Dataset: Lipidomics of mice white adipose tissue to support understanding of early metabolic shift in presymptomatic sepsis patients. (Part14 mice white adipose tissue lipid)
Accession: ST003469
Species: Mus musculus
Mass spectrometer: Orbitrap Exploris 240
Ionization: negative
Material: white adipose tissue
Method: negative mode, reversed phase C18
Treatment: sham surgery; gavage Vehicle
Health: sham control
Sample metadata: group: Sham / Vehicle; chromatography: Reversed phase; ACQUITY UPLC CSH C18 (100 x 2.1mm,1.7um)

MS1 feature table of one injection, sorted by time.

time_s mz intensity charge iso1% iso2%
797 235.926 9.4e5 - - -
797 788.385 8.9e5 1 61 77
797 491.359 7.3e5 1 27 -
797 779.489 5.8e5 1 45 -
797 248.960 5.7e5 - - -
797 775.515 5.3e5 - - -
797 494.106 5.0e5 - - -
797 800.412 3.8e5 - - -
797 378.918 3.4e5 - - -
797 995.078 3.1e5 - - -
797 1026.243 2.5e5 - - -
797 681.512 2.1e5 - - -
797 504.135 1.9e5 - - -
797 343.995 1.6e5 - - -
797 1179.187 1.1e6 1 46 -
797 949.164 6.4e5 1 81 89
797 1041.211 3.2e5 - - -
797 371.901 1.9e5 - - -
797 239.903 1.6e5 - - -
798 1324.304 2.8e5 1 100 -
799 1222.185 5.7e5 - - -
799 843.659 5.3e5 1 59 -
799 1057.226 1.8e5 - - -
799 210.950 1.8e5 - - -
799 1147.093 1.6e5 - - -
799 256.955 1.6e5 - - -
799 1367.189 1.5e5 - - -
799 1227.157 1.3e5 - - -
799 817.643 1.0e6 1 50 -
799 1290.172 7.2e5 - - -
799 1292.169 5.9e5 1 63 52
799 1185.127 2.4e5 - - -
799 1217.114 1.9e5 1 76 -
799 1318.272 1.7e5 1 99 -
799 857.674 1.3e5 1 61 -
800 1002.172 1.2e6 - - -
800 1006.167 3.6e5 - - -
800 1032.191 3.1e5 1 60 -
800 794.571 2.0e5 - - -
800 1173.233 1.8e5 - - -
801 1179.127 4.7e5 - - -
801 875.685 2.5e5 - - -
801 221.025 2.5e5 - - -
801 261.892 2.4e5 - - -
801 885.630 1.8e5 - - -
801 263.889 1.6e5 - - -
801 221.842 2.7e5 - - -
801 502.138 2.7e5 - - -
801 1212.157 2.6e5 - - -
801 512.166 1.7e5 - - -
801 299.002 1.6e5 - - -
802 219.845 3.3e5 - - -
802 205.840 2.2e5 - - -
802 215.868 2.1e5 - - -
802 229.921 1.9e5 - - -
803 1291.170 6.8e5 - - -
803 1289.171 5.1e5 - - -
803 207.837 2.7e5 - - -
803 688.588 2.2e5 - - -
803 806.369 1.6e5 - - -
803 1213.155 3.7e5 - - -
803 729.552 2.6e5 - - -
803 1098.206 2.2e5 1 106 -
803 446.906 2.0e5 - - -
803 599.529 1.9e5 - - -
803 818.157 1.8e5 - - -
803 1260.135 1.6e5 - - -
803 817.157 1.4e5 - - -
803 1351.135 1.4e5 - - -
804 1239.168 3.0e5 - - -
804 616.224 2.1e5 - - -
804 1243.075 1.7e5 1 115 -
804 1115.058 1.7e5 - - -
804 1242.166 1.5e5 - - -
805 1179.202 6.8e5 1 89 47
805 609.557 6.8e5 1 45 -
805 1156.185 3.6e5 1 85 -
805 953.124 3.1e5 - - -
805 1261.133 2.1e5 1 68 -
805 1116.058 2.0e5 1 108 63
805 626.547 1.9e5 - - -
805 1241.077 1.6e5 - - -
805 1186.133 1.5e5 - - -
805 1131.132 1.4e5 - - -
805 1162.136 1.3e5 - - -
805 1170.084 4.7e5 - - -
805 1251.107 3.4e5 1 93 110
805 1215.152 3.3e5 - - -
805 1150.025 3.3e5 1 82 -
805 1101.162 1.6e5 - - -
806 1161.055 1.0e6 1 108 88
806 935.111 9.3e5 1 86 85
806 1120.207 8.7e5 1 53 -
806 1160.054 8.0e5 - - -
806 1171.085 6.3e5 1 105 52
806 873.670 5.2e5 1 49 -
806 1153.024 4.7e5 1 72 49
806 1152.023 3.8e5 - - -
806 846.622 3.6e5 - - -
806 1211.157 2.9e5 - - -
806 1240.166 2.4e5 - - -
806 846.563 2.2e5 1 50 -
806 792.612 1.7e5 - - -
807 1182.203 2.4e5 1 80 -
807 1097.160 2.4e5 1 73 -
807 911.647 2.1e5 - - -
807 804.371 1.6e5 - - -
807 1020.221 6.3e5 1 98 50
807 802.575 6.0e5 1 45 -
807 743.138 3.9e5 - - -
807 745.138 2.4e5 - - -
807 217.866 1.8e5 - - -
807 420.841 1.3e5 - - -
807 492.108 1.2e5 - - -
808 221.889 1.3e5 - - -
808 1078.098 1.2e5 - - -
808 995.259 9.1e5 1 81 81
808 316.948 1.4e5 - - -
808 508.875 1.3e5 - - -
808 618.221 1.3e5 - - -
809 1180.122 2.4e5 - - -
809 341.049 1.5e5 - - -
810 692.340 3.8e5 1 46 -
810 1240.077 1.4e5 - - -
810 1153.188 9.0e5 1 73 63
810 1151.188 7.3e5 1 91 -
810 1205.100 4.8e5 1 85 87
810 1215.131 4.3e5 1 105 95
810 1204.098 3.9e5 - - -
810 1214.152 3.5e5 - - -
810 1242.075 3.2e5 - - -
810 1139.079 1.9e5 - - -
810 1219.131 1.6e5 - - -
810 439.888 1.4e5 - - -
811 894.156 9.7e5 - - -
811 880.141 8.7e5 1 51 -
811 1113.119 8.0e5 1 66 -
811 1037.196 6.3e5 1 75 62
811 1024.177 5.4e5 - - -
811 1125.174 3.7e5 1 76 73
811 1055.091 3.3e5 1 74 101
811 1244.077 2.3e5 1 56 -
811 1041.194 1.9e5 1 53 -
811 1099.095 1.8e5 - - -
811 973.190 1.8e5 - - -
811 1098.094 1.4e5 - - -
811 1303.046 1.3e5 - - -
812 1250.105 2.4e5 - - -
812 1241.077 1.8e5 - - -
812 1010.130 1.5e5 - - -
812 1311.072 2.4e5 1 97 95
812 702.544 2.1e5 - - -
812 1310.071 1.6e5 - - -
813 1032.092 8.4e5 1 91 62
813 1030.093 7.2e5 1 69 -
813 1050.151 3.0e5 1 104 64
813 1239.166 2.1e5 - - -
813 1380.221 1.4e5 - - -
814 593.122 1.1e6 - - -
814 744.140 9.7e5 - - -
814 595.121 4.7e5 - - -
814 833.189 4.5e5 1 77 88
814 746.137 3.7e5 - - -
814 1278.101 3.6e5 1 65 -
814 1269.225 1.5e5 - - -
814 1265.230 2.5e5 1 121 -
814 639.127 1.7e5 - - -
815 1112.116 1.1e6 - - -
815 1108.117 7.6e5 1 76 -
815 949.164 3.5e5 1 81 -
816 796.546 2.7e5 - - -
817 1223.182 3.4e5 - - -
818 203.074 6.6e5 - - -
818 877.215 6.1e5 - - -
818 849.647 4.9e5 - - -
818 1302.168 3.1e5 - - -
818 1199.286 1.1e6 - - -
818 987.632 6.9e5 - - -
818 878.214 5.9e5 - - -
818 1055.618 5.8e5 - - -
818 201.071 4.5e5 - - -
818 1072.167 3.8e5 1 105 99
818 227.492 3.3e5 - - -
819 993.648 9.0e5 1 56 -
819 1089.127 6.2e5 1 79 -
819 847.646 5.8e5 - - -
819 915.630 4.3e5 1 64 -
819 1061.638 3.9e5 - - -
819 1325.193 3.6e5 1 104 -
819 1300.167 3.1e5 - - -
819 874.666 2.9e5 - - -
819 567.088 2.5e5 - - -
819 848.648 7.0e5 - - -
819 595.121 5.6e5 - - -
819 863.181 4.9e5 - - -
819 1290.171 4.5e5 1 93 -
819 789.144 1.9e5 - - -
820 967.634 6.8e5 1 56 -
820 1155.187 4.3e5 1 67 -
820 961.617 3.6e5 - - -
820 639.127 3.5e5 - - -
820 1035.622 3.0e5 - - -
820 1270.224 2.5e5 1 69 -
820 1322.188 2.2e5 1 97 -
820 609.557 1.8e5 - - -
821 1098.201 9.4e5 1 92 79
821 1153.187 8.4e5 - - -
821 1097.201 7.9e5 - - -
821 1151.189 6.0e5 - - -
821 821.631 5.7e5 1 52 52
821 936.110 3.8e5 1 79 -
821 1029.604 3.4e5 - - -
821 889.617 3.0e5 1 70 -
821 1234.199 2.6e5 - - -
821 891.197 2.0e5 - - -
821 657.512 5.3e5 1 44 -
821 729.472 3.2e5 1 49 -
822 1227.224 4.2e5 1 118 -
822 738.370 4.1e5 - - -
822 730.338 3.3e5 - - -
822 728.340 2.6e5 - - -
822 256.955 1.8e5 - - -
822 1213.159 1.7e5 - - -
823 870.667 3.7e5 1 50 -
823 860.637 3.0e5 1 54 -
823 493.242 1.4e5 - - -
823 1130.263 1.4e5 - - -
823 1326.104 1.8e5 1 71 -
823 780.589 1.6e5 - - -
823 439.888 1.6e5 - - -
823 259.934 1.3e5 - - -
824 755.489 3.9e5 1 68 -
824 834.622 2.4e5 1 50 -
824 229.874 1.5e5 - - -
825 754.356 8.6e5 1 46 87
825 764.385 8.4e5 1 39 64
825 844.651 8.3e5 1 54 16
825 1101.186 7.1e5 1 71 41
825 774.414 6.1e5 - - -
825 682.531 5.5e5 - - -
825 1205.061 5.4e5 1 116 -
825 491.359 5.3e5 1 36 -
825 754.575 4.6e5 1 51 -
825 751.514 4.3e5 - - -
825 1367.151 3.7e5 1 115 -
825 1099.272 3.5e5 - - -
825 629.492 3.3e5 - - -
825 371.066 3.0e5 - - -
825 758.351 2.3e5 1 42 -
825 776.412 2.1e5 - - -
825 912.637 1.8e5 - - -
825 294.953 1.8e5 - - -
825 581.526 1.7e5 - - -
825 420.841 1.7e5 - - -
825 576.863 1.5e5 - - -
825 494.106 1.4e5 - - -
825 1415.154 1.3e5 1 90 -
825 1388.161 1.3e5 - - -
825 1010.131 5.0e5 1 69 60
825 1009.129 4.2e5 - - -
825 421.226 3.6e5 - - -
825 1295.109 3.1e5 1 126 -
825 288.936 3.0e5 - - -
825 1251.066 2.9e5 1 102 -
825 784.442 2.3e5 - - -
825 1084.149 1.9e5 - - -
825 343.994 1.8e5 - - -
825 1224.185 1.5e5 - - -
826 1268.230 4.9e5 - - -
826 508.876 1.8e5 - - -
826 239.903 1.7e5 - - -
827 1324.306 3.2e5 1 111 84
827 1085.218 2.9e5 - - -
827 1189.228 2.9e5 - - -
827 239.949 2.8e5 - - -
827 1323.307 2.1e5 - - -
827 248.900 1.5e5 - - -
827 265.148 1.2e5 - - -
827 1030.159 9.4e5 1 49 -
827 521.083 7.3e5 1 42 27
827 248.960 7.3e5 - - -
827 941.204 7.3e5 1 78 107
827 862.185 4.7e5 - - -
827 863.183 4.2e5 1 52 -
827 968.227 4.1e5 1 95 99
827 1086.219 3.8e5 1 77 53
827 1191.099 3.7e5 1 92 -
827 1339.065 3.3e5 1 75 66
827 1427.117 3.1e5 1 130 -
827 1337.067 2.6e5 1 92 -
827 446.905 2.4e5 - - -
827 1191.227 2.3e5 1 74 48
827 365.884 1.5e5 - - -
827 377.273 1.3e5 - - -
827 445.084 1.2e5 - - -
828 235.926 9.7e5 - - -
828 1146.096 9.1e5 1 85 51
828 242.943 9.0e5 - - -
828 1145.096 6.6e5 - - -
828 655.507 5.9e5 1 35 41
828 310.931 5.2e5 - - -
828 861.183 5.1e5 - - -
828 378.918 4.9e5 - - -
828 1071.166 4.9e5 - - -
828 781.505 4.6e5 1 44 -
828 1193.098 4.2e5 1 70 44
828 1073.166 3.9e5 1 59 -
828 708.546 3.6e5 - - -
828 226.966 3.1e5 - - -
828 440.888 3.0e5 - - -
828 777.531 2.9e5 1 57 -
828 715.573 2.9e5 - - -
828 371.901 2.8e5 - - -
828 225.897 2.6e5 - - -
828 1056.045 2.5e5 1 88 67
828 1328.194 2.3e5 1 89 48
828 833.188 2.1e5 - - -
828 205.988 2.0e5 - - -
828 372.901 1.9e5 - - -
828 665.536 1.8e5 - - -
828 661.109 1.5e5 - - -
828 231.932 1.4e5 - - -
828 340.203 1.4e5 - - -
828 492.109 1.3e5 - - -
828 254.917 1.3e5 - - -
828 1385.074 1.2e5 - - -
828 1277.298 1.2e5 - - -
829 249.978 1.0e6 - - -
829 790.401 7.7e5 1 54 81
829 780.372 7.5e5 1 45 99
829 1264.140 6.1e5 - - -
829 800.429 5.1e5 1 47 43
829 878.125 4.6e5 1 67 47
829 339.200 2.9e5 - - -
829 784.367 2.6e5 - - -
829 810.458 2.4e5 - - -
829 787.074 1.3e5 - - -
829 384.935 1.3e5 - - -
829 1040.214 1.0e6 1 93 58
829 1039.214 9.2e5 - - -
829 877.124 4.9e5 - - -
829 1154.199 3.6e5 1 86 49
829 1323.107 3.0e5 - - -
829 1203.281 2.8e5 1 108 -
829 514.893 1.8e5 - - -
829 362.941 1.4e5 - - -
830 1324.107 4.2e5 1 94 87
830 1075.188 1.4e5 1 92 94
831 207.837 2.3e5 - - -
831 215.868 2.1e5 - - -
831 205.840 2.0e5 - - -
831 665.591 1.5e5 - - -
831 1070.278 1.4e5 1 95 -
831 638.573 9.4e5 1 41 -
831 1101.254 5.4e5 1 85 83
831 772.585 4.3e5 1 53 -
831 628.544 3.0e5 1 45 -
831 219.845 2.7e5 - - -
831 655.563 2.5e5 - - -
831 1381.106 2.4e5 1 80 -
831 261.892 2.1e5 - - -
831 299.002 1.6e5 - - -
831 1291.168 1.4e5 - - -
832 1169.237 1.2e6 1 99 101
832 1093.220 8.4e5 1 79 66
832 1091.222 6.7e5 1 105 -
832 461.116 5.1e5 1 35 18
832 567.088 4.0e5 1 49 39
832 1390.005 3.2e5 1 84 94
832 804.106 2.4e5 - - -
832 1402.031 2.2e5 1 57 -
832 1398.032 2.2e5 1 106 -
832 893.156 2.0e5 1 77 85
832 1055.047 1.7e5 - - -
832 1379.106 1.3e5 1 114 -
833 859.689 6.3e5 1 51 17
833 854.672 2.3e5 1 51 -
833 1410.062 1.2e5 - - -
833 1265.229 5.2e5 1 109 -
833 1247.219 4.8e5 1 114 -
833 221.025 3.2e5 - - -
833 1472.346 2.6e5 1 109 93
833 622.578 2.2e5 - - -
833 1279.299 2.2e5 - - -
833 1164.213 1.9e5 - - -
833 1415.164 1.8e5 1 75 -
833 1161.152 1.7e5 - - -
833 502.137 1.5e5 - - -
833 229.920 1.5e5 - - -
834 1263.136 6.3e5 1 95 106
834 828.656 3.9e5 1 59 -
834 735.559 3.7e5 1 60 -
834 833.674 3.5e5 1 57 -
834 808.384 3.0e5 - - -
834 806.387 2.5e5 1 64 -
834 1312.181 1.9e5 - - -
834 210.950 1.7e5 - - -
834 221.842 2.1e5 - - -
834 816.417 2.0e5 - - -
834 263.889 1.3e5 - - -
